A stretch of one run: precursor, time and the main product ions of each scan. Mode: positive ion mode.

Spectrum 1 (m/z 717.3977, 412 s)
+++ >30%: 717.3943. ++ 5-30%: 513.2637,495.2537,201.1109. + <5%: 514.2667,496.2594,441.2084,313.1628,295.2278,295.1541,205.0800,183.1056,129.0521,111.0434.

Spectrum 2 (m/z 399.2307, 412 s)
+++ >30%: 177.0894,105.0324. ++ 5-30%: 178.0930. + <5%: 123.0415.

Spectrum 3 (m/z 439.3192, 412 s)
+++ >30%: 421.3503,239.1479. ++ 5-30%: 439.3151,422.3534,367.2600,240.1499,227.1019,221.1375,209.0911,195.1217,177.1102,163.1315,145.1234,133.0847.

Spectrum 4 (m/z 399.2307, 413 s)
+++ >30%: 177.0904,105.0323. ++ 5-30%: 178.0935. + <5%: 179.0974,123.0420,106.0360.

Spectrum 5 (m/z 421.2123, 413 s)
+++ >30%: 421.2097. ++ 5-30%: 418.1869,387.2530,281.0529,239.1470,177.1081,177.0888,133.0847,105.0315. + <5%: 419.2825,388.2523,240.1519,195.1188,151.0969.

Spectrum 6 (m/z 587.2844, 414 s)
+++ >30%: 587.2817. ++ 5-30%: 377.1938,263.1244,177.0895. + <5%: 585.2600,584.3221,463.2331,378.1961,305.1360,273.1660,244.1576,178.0948,123.0410,105.0333.

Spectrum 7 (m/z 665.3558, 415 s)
+++ >30%: 663.4638,377.1955,177.0896,143.1056. ++ 5-30%: 543.3105,401.2185,366.1327,365.1312,343.2112,268.1633,267.1638,201.1089,144.1084,105.0335.

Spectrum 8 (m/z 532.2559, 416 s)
+++ >30%: 377.1931,193.0846,177.0900,121.0270. ++ 5-30%: 477.3561,394.1906,393.1883,321.1329,281.2528,221.1334,178.0917,123.0442,106.0371,105.0340.

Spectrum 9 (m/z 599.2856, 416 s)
+++ >30%: 599.2808. ++ 5-30%: 377.1948,177.0902. + <5%: 597.4487,505.2380,379.1955,378.1971,278.1459,277.1406,255.1566,178.0952,123.0433,111.0447,105.0318.

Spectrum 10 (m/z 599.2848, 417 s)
+++ >30%: 599.2817. ++ 5-30%: 177.0889,105.0318. + <5%: 597.4550,597.4029,379.2036,377.1906,365.1320,277.1440,257.1679,256.1611,255.1562,178.0910,133.0864.

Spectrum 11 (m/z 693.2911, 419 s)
+++ >30%: 693.2858. ++ 5-30%: 177.0912,149.0588,105.0333. + <5%: 689.3213,395.2755,377.2200,365.1303,349.1713,313.2734,295.2181,293.2123,178.0921,155.0697.

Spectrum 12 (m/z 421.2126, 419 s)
+++ >30%: 421.2098. ++ 5-30%: 281.0517,105.0326. + <5%: 419.2000,418.1940,402.2096,282.0556,251.0452,239.1482,215.1858,178.0923,177.0898,133.0840,114.1053.

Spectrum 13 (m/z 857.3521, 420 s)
+++ >30%: 857.3480. ++ 5-30%: 853.4512,599.2874,417.1895,255.1568,178.0931,177.0899,105.0315. + <5%: 855.3771,854.4750,617.2872,493.2707,377.1956,123.0420.

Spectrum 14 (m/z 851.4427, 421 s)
+++ >30%: 851.4400,377.1931. ++ 5-30%: 836.3779,378.1956,177.0899,111.0409,105.0325. + <5%: 849.5503,848.4720,847.4930,835.3506,651.3429,637.3104,123.0461.

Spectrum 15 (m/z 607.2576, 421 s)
+++ >30%: 163.0742,105.0323. ++ 5-30%: 600.9142,570.3343,569.3232,526.4283,427.1719,283.0948,273.1707,222.1243,221.1151,177.0896,164.0758,106.0373.

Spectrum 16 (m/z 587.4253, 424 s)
+++ >30%: 587.4203,377.1927,177.0897. ++ 5-30%: 585.4870,585.3317,584.4531,584.3217,572.3052,571.2993,480.7852,291.2271,273.1683,271.2436,215.1217.

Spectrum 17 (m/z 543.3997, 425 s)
+++ >30%: 543.3964,534.8864. ++ 5-30%: 538.3642,537.8627,537.3585,535.8906,535.3851,527.3594,327.2526,133.0842. + <5%: 525.2849,437.7721,273.1715,129.0531.

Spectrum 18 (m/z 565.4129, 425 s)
+++ >30%: 565.4109,556.8990. ++ 5-30%: 563.3997,562.3904,559.3696,557.4012,546.3658,545.3665,527.3553,327.2516,274.1702,273.1673,201.1150,133.0838.

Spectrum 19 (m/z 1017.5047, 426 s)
+++ >30%: 1017.5009. ++ 5-30%: 1015.4811,745.3354. + <5%: 1014.5514,895.4703,641.3134,599.2750,545.2357,377.1927,202.1130,201.1087,177.0896,111.0428,105.0349.

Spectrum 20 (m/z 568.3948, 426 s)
+++ >30%: 566.4168,565.9119,565.4060,557.9051,556.8997,133.0858. ++ 5-30%: 557.3088,553.3579,441.2083,333.1877,315.1978,285.2743,268.1907,113.0607.

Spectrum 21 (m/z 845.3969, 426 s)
+++ >30%: 845.3920. + <5%: 843.4531,842.4338,841.4352,751.5184,746.5615,545.2325,523.2505,301.1653,178.0929,177.0894,111.0425,105.0322,101.0598.

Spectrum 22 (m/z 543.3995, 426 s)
+++ >30%: 543.3964,534.8813,133.0844. ++ 5-30%: 537.3597,535.8915,535.3889,527.3607,525.3817,497.3070,377.1888,327.2477,273.1700,201.1136,177.1106.

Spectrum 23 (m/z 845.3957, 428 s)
+++ >30%: 845.3917. ++ 5-30%: 842.4387,841.4360,751.5168,747.5361,724.3528,546.9422,545.2444,501.2339,435.2177,399.1774,183.1122,178.0878,177.0881.

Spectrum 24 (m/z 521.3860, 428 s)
+++ >30%: 521.3787,513.3696,512.8696. ++ 5-30%: 518.2341,515.8597,515.3492,513.8704,510.3148,501.3405,377.1980,320.1727,255.2107,177.0885,133.0843.

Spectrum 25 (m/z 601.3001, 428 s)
+++ >30%: 601.2977. + <5%: 599.2838,598.3493,412.1914,379.1993,378.1948,377.1936,365.1359,261.1093,183.1042,177.0878,127.0778,109.0652,105.0315.

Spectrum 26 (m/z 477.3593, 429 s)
+++ >30%: 477.3580,469.3426,468.8443. ++ 5-30%: 475.3103,474.2848,471.8215,471.3201,469.8456,371.2348,362.2198,333.1913,285.2806,221.1361,133.0875.

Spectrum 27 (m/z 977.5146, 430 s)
+++ >30%: 977.5081. ++ 5-30%: 577.2986,377.1940,255.1562,201.1109,183.1003,178.0937,177.0894,129.0536,123.0433,111.0438,105.0314. + <5%: 378.1933,165.0911.

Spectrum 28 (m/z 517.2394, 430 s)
+++ >30%: 517.2365. ++ 5-30%: 457.1733,448.2379,439.1626,385.1156,275.0790,273.1681,257.0694,201.1110,177.0898,111.0424,105.0335. + <5%: 183.1011,178.0932.

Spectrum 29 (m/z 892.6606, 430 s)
+++ >30%: 892.6567. ++ 5-30%: 890.4541,889.4597. + <5%: 890.5314,877.6336,876.6293,875.6313,817.3975,795.5422,529.3206,384.9161,309.1841,285.2794,133.0848.

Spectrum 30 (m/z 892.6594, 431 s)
+++ >30%: 892.6569,889.4541. ++ 5-30%: 890.4564,875.6259,515.2203,133.0865. + <5%: 889.5429,603.6232,441.2037,285.2774,239.1651,183.1075,111.0452,95.0832.

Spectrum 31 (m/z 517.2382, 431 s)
+++ >30%: 517.2416,177.0892. ++ 5-30%: 501.3274,500.2385,499.2353,379.0989,377.1916,345.1268,314.2735,201.1123,178.0938,141.1111,105.0316,101.0580.

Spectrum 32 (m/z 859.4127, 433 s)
+++ >30%: 859.4073. ++ 5-30%: 855.4571,745.3333,545.2265,537.2717,483.2169,377.1894,177.0920,116.0803. + <5%: 737.3754,487.3111,483.8237,479.2845,337.1584.

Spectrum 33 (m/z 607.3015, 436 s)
+++ >30%: 607.2976. ++ 5-30%: 605.4299,604.4439,438.3503,417.1875,366.1427,333.1537,263.1194,211.1395,197.1291,189.1609,177.0897,141.0248,105.0319.

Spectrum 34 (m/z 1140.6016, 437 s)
+++ >30%: 1140.5922,401.2163,201.1104. ++ 5-30%: 601.3262,577.2982,402.2176,383.2052,378.2032,377.1933,255.1590,183.0988,177.0884,129.0546,111.0422.

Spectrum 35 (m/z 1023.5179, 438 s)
+++ >30%: 1023.5136. ++ 5-30%: 1020.5575,1019.5598,1018.5677,1002.5219,823.4101,623.3080,581.3661,325.7175,255.1513,202.1097,183.0964. + <5%: 877.4467,624.3178.

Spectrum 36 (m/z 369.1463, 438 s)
+++ >30%: 369.1461. ++ 5-30%: 257.0685,177.0894,105.0328. + <5%: 361.0937,345.0992,323.1149,275.0837,239.0553,213.0798,203.0223,185.0128,179.0026,106.0352.

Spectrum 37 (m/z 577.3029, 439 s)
+++ >30%: 577.3013,341.2669,177.0904,105.0320. ++ 5-30%: 559.3821,542.3804,541.3725,415.2290,401.2168,377.1924,327.2529,273.1678,178.0930,111.0426.

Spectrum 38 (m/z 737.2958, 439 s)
+++ >30%: 737.2915. + <5%: 735.4875,733.5014,691.3311,594.1705,577.3130,499.3979,394.0979,347.1987,315.9998,247.1669,177.0905,143.1007,105.0323.

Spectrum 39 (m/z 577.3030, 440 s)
+++ >30%: 559.3836,541.3718,401.2160,341.2678,273.1687. ++ 5-30%: 577.2973,560.3879,542.3729,342.2700,274.1723,201.1107,129.0543,111.0421,101.0586.

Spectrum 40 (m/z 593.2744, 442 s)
+++ >30%: 593.2721. ++ 5-30%: 573.4034,299.1710,178.0930,177.0900,105.0327. + <5%: 555.4000,395.1955,378.7971,295.2239,273.1623,252.1077,215.1234,139.1212.

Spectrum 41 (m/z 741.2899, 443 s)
+++ >30%: 741.2869,365.1336. ++ 5-30%: 655.4056,527.3556,401.2160,369.2958,367.1399,366.1386,327.2504,255.1922,177.0905,123.0422,111.0425,105.0316.

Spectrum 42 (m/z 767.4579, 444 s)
+++ >30%: 767.4523,375.2076,251.0454. ++ 5-30%: 674.4186,443.2651,379.2191,378.1929,377.1852,377.1393,376.2106,252.0491,233.0358,153.0682,129.0510.

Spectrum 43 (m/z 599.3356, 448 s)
+++ >30%: 377.1941. ++ 5-30%: 379.1977,378.1983,265.0815,177.0898,137.0341,111.0424,105.0325. + <5%: 596.3849,477.2945,405.2384,337.1393,178.0930,123.0422.

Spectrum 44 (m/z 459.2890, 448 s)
+++ >30%: 319.1293,145.1212. ++ 5-30%: 459.2841,457.3509,457.3053,415.1930,320.1312,273.0959,263.0667,217.0327,201.0287,199.0236,175.0131. + <5%: 146.1262.

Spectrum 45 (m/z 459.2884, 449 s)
+++ >30%: 319.1295,145.1207. ++ 5-30%: 459.2840,457.3048,320.1328,263.0650,217.0337,175.0147,146.1243. + <5%: 416.1926,414.1847,321.1381,259.0764,199.0248.

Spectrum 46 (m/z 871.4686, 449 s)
+++ >30%: 481.2682,341.1115. ++ 5-30%: 483.2742,482.2721,342.1168,185.1142. + <5%: 251.0471,196.9973,177.0879,146.9797.

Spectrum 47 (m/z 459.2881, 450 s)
+++ >30%: 319.1289,145.1208. ++ 5-30%: 459.2840,320.1338,263.0674,175.0150. + <5%: 457.3002,415.1892,321.1366,146.1248,121.0638.

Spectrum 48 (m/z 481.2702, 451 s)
+++ >30%: 481.2679. ++ 5-30%: 341.1108. + <5%: 466.3903,392.2056,342.1161,322.1505,321.1335,320.1598,319.1245,252.1283,251.0512,234.1139,171.0760,169.1184.

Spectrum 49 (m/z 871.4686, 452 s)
+++ >30%: 481.2679,341.1116. ++ 5-30%: 483.2733,482.2707,342.1157,185.1143. + <5%: 196.9961.

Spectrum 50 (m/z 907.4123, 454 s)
+++ >30%: 907.4081. ++ 5-30%: 904.4525,903.4593,785.3694,545.2314,481.2642,251.0458,201.1086,177.0888,164.0765,163.0735,111.0430,105.0325. + <5%: 377.1949.

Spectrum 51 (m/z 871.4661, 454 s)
+++ >30%: 481.2678,341.1109. ++ 5-30%: 483.2733,482.2701,342.1156,185.1133. + <5%: 196.9971.

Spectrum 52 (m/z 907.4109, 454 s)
+++ >30%: 907.4080. ++ 5-30%: 905.5995,904.4666,903.4520,786.3642,586.2720,585.2671,545.2316,251.0448,177.0895,163.0740,105.0322. + <5%: 223.0880,201.1061.

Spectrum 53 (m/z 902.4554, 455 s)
+++ >30%: 902.4486,563.2829,509.3434,363.1785,309.2741,177.0891,163.0726,105.0315. ++ 5-30%: 513.2349,510.3470,377.1916,235.2064,201.1165,123.0416.

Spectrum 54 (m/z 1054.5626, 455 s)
+++ >30%: 1054.5586,315.1812,177.0893,115.0746,111.0430. ++ 5-30%: 937.4764,737.3710,577.3181,481.3437,383.2028,377.1906,255.1590,195.0941,129.0513.

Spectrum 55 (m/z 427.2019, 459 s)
+++ >30%: 273.1137. ++ 5-30%: 291.1259,274.1180. + <5%: 425.4115,424.3359,411.4878,308.3599,307.3563,295.3323,281.3145,253.1299,252.1279,203.2471,143.1517.

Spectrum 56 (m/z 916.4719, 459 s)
+++ >30%: 513.3968,377.3130,177.1457,105.0658. ++ 5-30%: 799.6370,790.2391,678.1888,577.4826,545.4095,514.4020,201.1751,178.1483,123.0825,111.0773.

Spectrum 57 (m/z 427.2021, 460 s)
+++ >30%: 273.1989. ++ 5-30%: 274.1995,258.2822,252.2115,251.2102,241.2803,240.2757,222.2493,163.1595,155.1738,147.1206,143.1626,131.1667,99.1062.

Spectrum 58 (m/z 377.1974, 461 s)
+++ >30%: 177.2021,105.0985. ++ 5-30%: 202.2399,201.2377,178.2033,151.1895,106.0994,92.1145.

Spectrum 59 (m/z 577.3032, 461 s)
+++ >30%: 177.2020,105.0981. ++ 5-30%: 571.7845,330.3766,273.8416,229.7955,210.2451,200.2453,178.2051,133.1715,129.1371,111.1111,106.1040,81.0413.

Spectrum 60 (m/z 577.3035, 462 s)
+++ >30%: 177.2010. ++ 5-30%: 575.7411,563.7549,504.7006,465.9300,339.9338,303.2292,292.3437,288.2875,178.2068,153.1859,123.1161,109.1280,105.0974.

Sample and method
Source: Homo sapiens
Acquired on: maXis
Material: skin swab
Dataset: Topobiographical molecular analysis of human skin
